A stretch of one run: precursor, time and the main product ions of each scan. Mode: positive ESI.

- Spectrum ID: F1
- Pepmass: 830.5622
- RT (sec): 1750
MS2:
812.6472 (100)
183.9976 (24)
689.5723 (23)
794.6460 (17)
771.5732 (17)
796.6532 (12)
813.6446 (9)
742.6306 (9)
548.3013 (8)
590.4224 (8)
671.6021 (8)
798.6985 (6)
712.5393 (6)
778.6813 (5)
670.7556 (4)
439.2783 (4)
578.5358 (4)
658.5475 (3)
390.3804 (3)
645.6881 (3)
395.3065 (3)
647.4898 (3)
732.6412 (3)
653.5931 (3)
640.5899 (3)
518.5499 (3)
688.5931 (3)
740.8146 (3)
733.5359 (3)
780.6838 (3)
546.3282 (3)
480.5151 (3)
657.4330 (2)
674.4120 (2)
730.5202 (2)
341.3375 (2)
END

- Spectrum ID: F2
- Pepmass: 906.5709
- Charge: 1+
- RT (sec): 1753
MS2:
746.5237 (100)
888.6385 (68)
846.7466 (45)
716.5837 (45)
754.4940 (44)
760.6769 (36)
674.5859 (35)
717.5638 (35)
622.5042 (35)
688.4817 (34)
408.3489 (17)
742.7327 (12)
874.6026 (9)
790.6875 (9)
183.9869 (8)
872.8140 (8)
847.8280 (7)
724.5034 (7)
806.6713 (7)
728.5880 (7)
788.7307 (6)
422.3535 (6)
765.5139 (6)
668.5069 (6)
860.7981 (6)
863.2057 (5)
852.6241 (5)
744.7159 (5)
889.8305 (5)
392.3285 (5)
851.3442 (5)
817.8161 (5)
565.5478 (5)
782.4781 (5)
665.6628 (5)
699.7188 (5)
END

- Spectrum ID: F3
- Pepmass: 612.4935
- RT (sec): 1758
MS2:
312.2975 (100)
313.3004 (88)
311.2940 (73)
133.0858 (7)
134.0894 (3)
END

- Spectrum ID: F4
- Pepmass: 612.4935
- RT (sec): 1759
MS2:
595.5777 (100)
594.6886 (27)
312.3668 (19)
311.3733 (16)
313.3373 (15)
594.0766 (3)
END

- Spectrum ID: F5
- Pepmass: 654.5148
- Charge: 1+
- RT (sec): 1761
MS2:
637.6259 (100)
311.3498 (59)
636.9996 (18)
443.4380 (4)
532.1784 (4)
598.4814 (2)
312.3492 (2)
END

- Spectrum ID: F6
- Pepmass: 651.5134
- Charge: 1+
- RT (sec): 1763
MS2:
633.4464 (100)
184.0252 (91)
634.3644 (83)
593.6196 (65)
609.5467 (44)
353.2307 (42)
616.5516 (29)
273.2967 (28)
311.3623 (26)
490.0970 (26)
591.6238 (25)
341.2289 (25)
635.4716 (24)
505.4637 (22)
527.5460 (19)
435.5117 (18)
544.2096 (17)
339.2058 (17)
211.2572 (16)
641.5356 (16)
561.4693 (16)
553.6026 (16)
595.5593 (15)
502.8032 (15)
585.0303 (14)
620.6779 (14)
201.1490 (13)
575.6171 (13)
343.1819 (13)
557.5400 (12)
572.4729 (12)
289.0261 (12)
624.0186 (11)
386.4594 (11)
605.5406 (11)
185.1101 (10)
END

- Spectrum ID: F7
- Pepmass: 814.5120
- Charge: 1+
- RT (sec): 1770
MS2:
796.6871 (100)
673.6644 (69)
184.0138 (25)
629.7456 (21)
778.7419 (19)
655.7233 (18)
341.3803 (13)
390.3910 (8)
795.7437 (7)
755.6766 (7)
482.4977 (6)
674.6730 (5)
754.6617 (5)
780.7646 (4)
574.4991 (4)
464.4829 (4)
637.7776 (3)
753.5895 (3)
770.8005 (3)
672.7886 (3)
771.6823 (2)
716.7049 (2)
407.3630 (2)
339.3274 (2)
296.1429 (2)
640.3508 (2)
END

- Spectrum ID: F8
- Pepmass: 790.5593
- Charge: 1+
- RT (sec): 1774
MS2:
605.6058 (100)
772.6373 (92)
183.9647 (35)
690.5458 (22)
650.5051 (13)
754.6492 (7)
649.5706 (6)
731.5355 (5)
747.6535 (4)
662.5409 (3)
773.6490 (3)
660.5082 (2)
756.5003 (2)
END

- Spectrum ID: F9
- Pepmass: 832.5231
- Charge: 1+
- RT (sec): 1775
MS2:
814.6887 (100)
798.6761 (62)
691.6830 (39)
796.7234 (36)
591.6088 (30)
673.5762 (29)
184.0553 (26)
573.6042 (25)
341.3921 (24)
714.5933 (19)
655.6565 (17)
773.7455 (16)
732.6926 (12)
696.5792 (11)
678.5588 (8)
744.6458 (8)
780.6872 (7)
392.3854 (7)
782.7889 (7)
815.7883 (6)
797.7241 (5)
688.6022 (5)
789.8090 (5)
800.7621 (5)
778.7248 (5)
771.6880 (5)
745.7227 (5)
657.6541 (5)
772.8303 (4)
647.7545 (4)
760.7004 (4)
692.4142 (3)
482.5108 (3)
649.7218 (3)
492.4122 (3)
715.3966 (3)
END

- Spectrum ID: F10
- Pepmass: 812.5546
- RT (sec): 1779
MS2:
794.6365 (100)
753.5914 (43)
627.6705 (43)
183.9854 (35)
671.5477 (25)
776.6187 (9)
752.7925 (8)
572.3858 (8)
653.6906 (6)
768.8194 (6)
635.5522 (5)
754.6185 (5)
626.6362 (5)
629.6097 (4)
795.7261 (4)
672.5513 (4)
341.3748 (3)
778.9450 (3)
208.0338 (3)
769.6079 (3)
530.3636 (3)
725.7350 (3)
548.3831 (3)
694.5717 (2)
777.4980 (2)
364.2853 (2)
762.5573 (2)
714.7007 (2)
628.7639 (2)
END

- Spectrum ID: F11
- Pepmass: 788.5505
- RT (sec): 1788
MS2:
770.7242 (100)
184.0198 (97)
603.6884 (51)
729.5956 (13)
647.6197 (11)
711.6086 (9)
364.3923 (8)
688.7676 (4)
754.6877 (4)
185.0630 (4)
771.8252 (3)
752.7857 (3)
425.4197 (3)
742.4512 (2)
648.6393 (2)
736.7914 (2)
496.5390 (2)
756.6389 (2)
END

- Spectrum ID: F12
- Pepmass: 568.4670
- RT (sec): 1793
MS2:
313.3005 (100)
312.2975 (98)
311.2941 (66)
133.0856 (4)
END

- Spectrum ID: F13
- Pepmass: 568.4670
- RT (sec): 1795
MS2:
551.4908 (100)
550.5981 (30)
312.3192 (13)
313.3215 (12)
311.3024 (9)
549.9613 (4)
END

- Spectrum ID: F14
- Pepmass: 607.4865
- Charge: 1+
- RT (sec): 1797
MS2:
589.5720 (100)
549.4389 (93)
598.8845 (79)
551.4290 (42)
184.0369 (37)
393.4399 (36)
585.8264 (33)
537.1467 (33)
591.5529 (32)
572.4797 (29)
590.4062 (28)
466.4915 (25)
349.4138 (25)
547.3895 (25)
291.8556 (25)
515.0547 (23)
446.2868 (23)
456.2782 (22)
445.5159 (19)
513.5472 (19)
272.1979 (19)
341.0193 (18)
534.4080 (17)
503.5426 (16)
516.4523 (16)
225.2128 (16)
413.4205 (16)
577.1560 (16)
485.0370 (14)
554.0797 (12)
401.2610 (11)
519.3842 (11)
304.3207 (10)
300.0162 (10)
492.5497 (10)
158.9776 (10)
END

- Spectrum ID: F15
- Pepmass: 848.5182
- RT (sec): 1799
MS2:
830.6927 (100)
688.6374 (65)
392.4429 (32)
707.6928 (26)
812.7475 (23)
816.6750 (22)
183.9559 (21)
676.6754 (21)
798.7753 (20)
780.7543 (20)
789.6796 (14)
702.6722 (13)
730.6025 (12)
663.7868 (11)
571.5406 (10)
533.5434 (9)
704.6765 (8)
658.7129 (7)
689.6452 (7)
545.5000 (7)
439.4125 (7)
448.4384 (7)
656.8247 (7)
732.7695 (7)
457.4161 (7)
750.9933 (7)
675.5685 (7)
635.4319 (7)
712.5729 (6)
788.8099 (6)
390.3234 (6)
639.6976 (6)
577.6334 (6)
622.5653 (6)
694.5385 (6)
668.6874 (6)
END

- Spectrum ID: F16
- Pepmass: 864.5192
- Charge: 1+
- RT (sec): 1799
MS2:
184.0730 (100)
341.3043 (72)
439.3417 (31)
563.3930 (27)
395.3149 (24)
163.0754 (12)
545.3845 (10)
310.3105 (10)
491.3716 (9)
121.0645 (9)
533.3818 (8)
95.0853 (8)
107.0489 (7)
187.0752 (6)
159.0803 (5)
267.2683 (5)
681.5123 (5)
155.0101 (5)
577.4063 (4)
505.3858 (4)
133.0641 (4)
97.1010 (4)
93.0697 (4)
123.1166 (3)
517.3848 (3)
571.3990 (3)
185.0768 (3)
129.0546 (3)
149.0595 (3)
147.0804 (3)
131.0859 (3)
559.3916 (3)
109.1007 (3)
145.0641 (3)
165.0913 (3)
447.3491 (3)
END

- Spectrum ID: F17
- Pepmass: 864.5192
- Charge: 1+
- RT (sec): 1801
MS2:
846.6129 (100)
723.6047 (100)
341.3141 (93)
563.4479 (59)
577.5616 (57)
479.4744 (51)
533.4929 (50)
571.5551 (47)
668.5153 (46)
439.4349 (44)
704.3900 (42)
686.4717 (34)
656.5935 (27)
657.5226 (24)
491.4190 (23)
674.4449 (23)
515.4006 (22)
646.5649 (21)
694.4812 (21)
545.4780 (20)
559.5187 (18)
718.5446 (18)
682.5968 (18)
505.4754 (15)
675.5915 (15)
602.4861 (15)
392.4232 (14)
696.6013 (14)
626.6213 (14)
310.3499 (14)
580.3947 (13)
712.5090 (13)
516.5507 (13)
805.6483 (12)
632.5337 (11)
614.5784 (11)
END

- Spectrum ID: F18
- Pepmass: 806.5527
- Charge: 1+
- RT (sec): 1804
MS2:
183.9811 (100)
788.6308 (93)
772.6530 (77)
650.5344 (57)
747.6560 (42)
771.7680 (39)
706.5953 (38)
634.5358 (24)
412.2781 (17)
756.7106 (16)
688.6750 (14)
623.6584 (11)
774.8218 (10)
770.7278 (9)
516.4364 (9)
662.5821 (8)
789.5981 (8)
743.5936 (8)
676.7099 (8)
566.5715 (7)
763.3409 (7)
748.6557 (7)
665.6478 (7)
689.6247 (6)
718.5385 (6)
746.7686 (6)
534.4114 (5)
621.5641 (5)
466.4009 (5)
719.5588 (4)
636.6614 (4)
648.6292 (4)
738.6343 (3)
795.8900 (3)
505.5364 (3)
694.7072 (3)
END

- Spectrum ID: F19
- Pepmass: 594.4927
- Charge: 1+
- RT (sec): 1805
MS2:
312.2976 (100)
311.2939 (65)
184.0730 (13)
133.0853 (5)
185.0769 (4)
176.0940 (3)
313.8183 (3)
514.5999 (3)
242.0946 (3)
531.8360 (3)
423.9871 (2)
92.0351 (2)
163.2095 (2)
249.8046 (2)
102.0507 (2)
END

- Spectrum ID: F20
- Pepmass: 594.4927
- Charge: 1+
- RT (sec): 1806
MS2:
312.2902 (100)
550.5029 (76)
311.2955 (51)
549.6556 (14)
577.5707 (3)
539.4805 (3)
END

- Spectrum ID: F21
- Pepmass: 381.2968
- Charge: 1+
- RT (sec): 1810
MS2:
363.4219 (100)
321.2025 (19)
353.2410 (12)
325.3685 (10)
376.1507 (10)
295.2223 (9)
339.2319 (9)
315.3088 (8)
217.1508 (8)
335.6521 (7)
364.4128 (7)
203.1539 (7)
307.3110 (7)
293.1859 (6)
331.3703 (6)
184.9266 (6)
215.2114 (5)
285.2916 (5)
355.8706 (5)
210.1786 (5)
141.1295 (4)
123.0961 (4)
379.1097 (4)
263.3109 (3)
266.3044 (3)
277.2237 (3)
278.2899 (3)
324.3000 (3)
251.2889 (3)
267.3330 (2)
END

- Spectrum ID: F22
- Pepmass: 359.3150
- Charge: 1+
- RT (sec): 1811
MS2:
271.1924 (100)
242.3001 (89)
120.0246 (86)
219.7535 (85)
252.8971 (83)
END

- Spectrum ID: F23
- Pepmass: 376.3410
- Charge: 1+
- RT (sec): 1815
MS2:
359.3282 (100)
358.2071 (60)
221.2794 (15)
317.1792 (15)
340.6897 (14)
300.2666 (13)
301.2701 (13)
318.2609 (12)
291.1316 (12)
119.0212 (11)
151.0921 (11)
217.2289 (10)
135.1048 (10)
277.1436 (9)
188.9615 (9)
309.1793 (9)
176.2287 (8)
210.2441 (7)
211.2597 (6)
121.0948 (5)
156.9439 (5)
332.0908 (5)
360.2607 (4)
305.2259 (3)
242.1012 (3)
227.1678 (3)
237.1562 (2)
331.2166 (2)
END

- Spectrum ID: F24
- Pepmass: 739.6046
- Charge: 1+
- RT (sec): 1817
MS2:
399.2948 (100)
184.0728 (45)
665.5531 (12)
133.0852 (7)
188.8265 (6)
307.2487 (5)
175.8073 (5)
163.0726 (4)
312.2929 (4)
261.8768 (4)
272.2466 (4)
272.2561 (4)
END

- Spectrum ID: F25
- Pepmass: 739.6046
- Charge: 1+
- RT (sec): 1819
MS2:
399.3631 (100)
665.6830 (94)
721.5811 (90)
525.1546 (25)
722.5383 (22)
680.7104 (18)
665.0238 (13)
641.6218 (13)
184.0625 (12)
598.6240 (12)
663.9315 (12)
681.5880 (11)
696.6771 (9)
350.0156 (9)
702.4910 (9)
649.5974 (8)
723.9357 (8)
695.3998 (8)
613.4988 (8)
530.4791 (8)
679.6790 (8)
708.4534 (8)
575.5617 (8)
521.6982 (7)
631.5690 (7)
378.3079 (7)
651.4736 (7)
693.9641 (7)
473.3518 (7)
678.3154 (6)
360.1722 (6)
625.5663 (6)
376.2625 (6)
253.2420 (6)
683.4873 (6)
616.8170 (6)
END

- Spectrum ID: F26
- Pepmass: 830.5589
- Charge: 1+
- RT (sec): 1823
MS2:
812.6495 (100)
184.0044 (32)
689.6785 (19)
798.7415 (15)
794.6996 (15)
590.4330 (13)
780.7645 (13)
771.7316 (11)
436.2996 (10)
658.6518 (10)
796.7021 (9)
712.7570 (9)
680.6241 (7)
490.3991 (7)
778.7514 (7)
558.4917 (7)
702.6831 (6)
653.6105 (6)
686.5576 (6)
644.6147 (5)
645.7997 (5)
787.7017 (5)
634.4830 (4)
392.3780 (4)
390.3981 (4)
311.3120 (4)
724.7794 (4)
646.6941 (4)
762.7747 (4)
462.5341 (4)
395.3153 (4)
813.6635 (4)
671.6551 (3)
540.5755 (3)
640.5745 (3)
464.3843 (3)
END

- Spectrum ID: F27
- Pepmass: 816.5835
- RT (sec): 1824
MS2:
798.6792 (100)
716.5639 (34)
184.0820 (27)
675.5992 (20)
676.6086 (19)
780.5934 (11)
631.7432 (7)
657.6432 (5)
757.6988 (4)
757.0194 (3)
392.4305 (2)
683.8882 (2)
END

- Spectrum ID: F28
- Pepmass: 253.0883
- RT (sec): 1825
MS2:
235.2199 (100)
195.0755 (55)
217.2030 (26)
193.2008 (24)
197.1583 (21)
211.1531 (16)
207.1974 (13)
175.1977 (9)
191.1934 (8)
228.1226 (8)
196.1869 (7)
167.1384 (7)
151.0179 (5)
133.0876 (3)
208.1873 (3)
212.1682 (2)
109.1311 (2)
END

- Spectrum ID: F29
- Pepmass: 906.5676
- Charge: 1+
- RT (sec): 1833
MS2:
674.5832 (100)
688.5898 (100)
717.6339 (43)
746.6640 (36)
888.6763 (33)
622.5763 (33)
699.5789 (20)
716.7005 (17)
662.5343 (15)
872.9188 (15)
668.5956 (13)
847.7225 (11)
790.6504 (11)
846.7532 (10)
760.6639 (9)
728.5635 (8)
184.0028 (8)
740.7285 (7)
392.3332 (7)
632.6777 (7)
606.6238 (7)
644.5513 (7)
698.6047 (7)
682.6273 (7)
754.6188 (7)
673.7801 (6)
689.6893 (6)
874.7363 (6)
687.8790 (6)
870.7949 (6)
646.6168 (5)
621.9471 (5)
862.7258 (5)
889.6721 (5)
806.7553 (5)
578.7015 (5)
END

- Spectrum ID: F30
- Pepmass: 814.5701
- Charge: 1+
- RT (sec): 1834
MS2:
796.6532 (100)
673.6158 (56)
184.0485 (33)
629.6964 (27)
778.7209 (20)
655.6113 (15)
797.6125 (10)
755.6190 (9)
674.5413 (7)
658.6873 (6)
574.4246 (6)
341.3466 (5)
423.3138 (5)
754.6940 (4)
390.3790 (4)
753.5792 (3)
737.6581 (3)
771.7596 (3)
405.3129 (3)
482.4131 (3)
682.6526 (3)
756.6635 (2)
439.4879 (2)
END

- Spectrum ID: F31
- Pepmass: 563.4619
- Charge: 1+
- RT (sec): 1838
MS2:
545.4323 (100)
503.3787 (63)
505.4064 (49)
546.3867 (43)
381.3842 (40)
489.1832 (38)
455.9535 (23)
509.7570 (21)
504.6037 (20)
547.6288 (20)
464.5535 (19)
459.4807 (16)
518.4417 (16)
527.5560 (16)
554.4974 (15)
515.3433 (15)
521.1357 (14)
449.4298 (13)
497.5291 (13)
487.4451 (12)
507.5150 (12)
475.1781 (11)
516.4799 (11)
490.4263 (10)
517.6026 (10)
463.4768 (9)
478.5621 (9)
533.3818 (9)
436.1392 (8)
297.1542 (8)
557.8676 (8)
184.0826 (8)
486.2769 (8)
451.0889 (8)
541.5334 (8)
537.5986 (7)
END

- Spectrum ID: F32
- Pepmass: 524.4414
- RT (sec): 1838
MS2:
313.3005 (100)
312.2976 (84)
311.2941 (51)
184.0730 (18)
104.1067 (8)
506.3608 (3)
133.0857 (2)
END

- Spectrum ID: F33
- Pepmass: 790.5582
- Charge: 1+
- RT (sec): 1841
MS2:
690.6131 (100)
605.6956 (66)
772.6841 (60)
650.5830 (32)
184.0167 (25)
754.7153 (5)
649.6907 (5)
756.7981 (3)
549.6345 (2)
591.5957 (2)
END

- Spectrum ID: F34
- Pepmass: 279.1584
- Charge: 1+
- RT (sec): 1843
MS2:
205.1142 (100)
148.9880 (25)
261.3074 (21)
167.0248 (7)
251.2497 (5)
140.1389 (3)
173.1979 (3)
161.1960 (3)
153.1482 (2)
57.0148 (2)
END

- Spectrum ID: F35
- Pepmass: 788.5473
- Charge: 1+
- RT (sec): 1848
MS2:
183.9801 (100)
770.6085 (90)
603.6685 (32)
650.6082 (9)
729.6581 (8)
711.4828 (7)
647.6591 (5)
364.3232 (3)
754.6419 (3)
771.4917 (3)
752.7576 (3)
788.5571 (3)
425.2709 (3)
688.5408 (3)
185.0728 (3)
548.3522 (3)
END

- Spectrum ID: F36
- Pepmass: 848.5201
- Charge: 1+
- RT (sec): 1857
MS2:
830.7046 (100)
392.3872 (70)
707.5345 (26)
676.5179 (25)
688.5881 (25)
816.6332 (24)
780.6619 (20)
812.7551 (20)
457.3665 (19)
658.5897 (18)
798.7296 (16)
698.5953 (16)
183.9754 (14)
675.6902 (13)
670.5560 (11)
341.2781 (10)
829.9531 (9)
563.4790 (9)
702.5823 (8)
789.6832 (8)
419.2032 (8)
437.2118 (8)
730.6678 (7)
704.6078 (6)
663.6661 (6)
690.6705 (6)
580.4054 (6)
657.5848 (6)
722.5687 (5)
466.1273 (5)
736.6537 (5)
448.3074 (5)
659.5711 (5)
788.7508 (5)
639.6655 (5)
664.6525 (5)
END

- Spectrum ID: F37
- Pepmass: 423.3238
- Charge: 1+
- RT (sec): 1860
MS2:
414.9445 (100)
405.3468 (65)
387.4128 (17)
363.2844 (16)
382.2385 (8)
413.9923 (8)
391.4122 (7)
294.8017 (5)
361.7511 (5)
338.1226 (5)
381.4236 (4)
377.6680 (4)
399.8717 (4)
157.1934 (4)
349.3425 (4)
289.0440 (4)
408.6599 (4)
334.1584 (4)
339.2026 (3)
180.1848 (3)
253.2486 (3)
285.2769 (2)
335.2388 (2)
326.1711 (2)
151.0728 (2)
265.1639 (2)
395.4583 (2)
156.0142 (2)
END

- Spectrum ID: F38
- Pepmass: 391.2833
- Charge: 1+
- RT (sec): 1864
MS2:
279.1689 (100)
148.9622 (95)
113.0618 (39)
261.2418 (24)
166.9873 (18)
373.3602 (16)
232.9755 (7)
140.9983 (4)
85.0962 (4)
289.2418 (4)
251.0959 (3)
195.1530 (2)
307.2303 (2)
382.4174 (2)
END

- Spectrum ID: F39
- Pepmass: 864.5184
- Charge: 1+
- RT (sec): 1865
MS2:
479.4210 (100)
341.3012 (82)
723.5338 (68)
602.4897 (47)
491.5095 (45)
846.6641 (45)
614.4778 (27)
505.4187 (26)
533.4581 (24)
563.5007 (23)
646.5094 (23)
805.6758 (22)
515.5595 (20)
657.6391 (20)
439.4342 (19)
516.4945 (18)
571.5595 (17)
704.5395 (17)
632.5125 (16)
675.6259 (16)
668.5044 (15)
577.5569 (14)
828.7143 (12)
804.7823 (11)
686.5519 (11)
679.7214 (10)
830.7167 (10)
573.5753 (9)
392.3556 (8)
559.5443 (8)
730.5558 (8)
724.1575 (7)
607.5085 (7)
712.5408 (7)
545.5555 (7)
620.4877 (7)
END

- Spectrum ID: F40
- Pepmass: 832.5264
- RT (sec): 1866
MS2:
814.5935 (100)
691.6224 (39)
798.7241 (27)
673.6888 (25)
183.9893 (23)
773.5721 (21)
341.4070 (17)
796.6797 (16)
676.5884 (15)
780.7278 (12)
797.7919 (12)
655.5996 (12)
392.3839 (10)
732.6272 (9)
670.6219 (8)
573.5587 (7)
439.3640 (7)
782.7059 (6)
562.5560 (6)
714.7181 (6)
657.6553 (5)
789.6177 (5)
441.3831 (5)
688.6141 (5)
682.6731 (5)
702.6132 (4)
794.1887 (4)
778.6933 (4)
591.6689 (4)
696.5429 (4)
533.4373 (4)
769.6870 (4)
660.6993 (4)
690.0037 (4)
649.2518 (4)
800.7220 (4)
END

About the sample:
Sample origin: Papio anubis
MS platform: LTQ Orbitrap Velos (Thermo Scientific)
Study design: Study of how moderate maternal nutrient restriction causing intrauterine growth restriction affects fetal baboon cardiac tissue. Lipidomics of fetal heart tissue was done, with fetuses from control-fed or 70% diet-restricted mothers.
Material: fetal cardiac tissue
Title: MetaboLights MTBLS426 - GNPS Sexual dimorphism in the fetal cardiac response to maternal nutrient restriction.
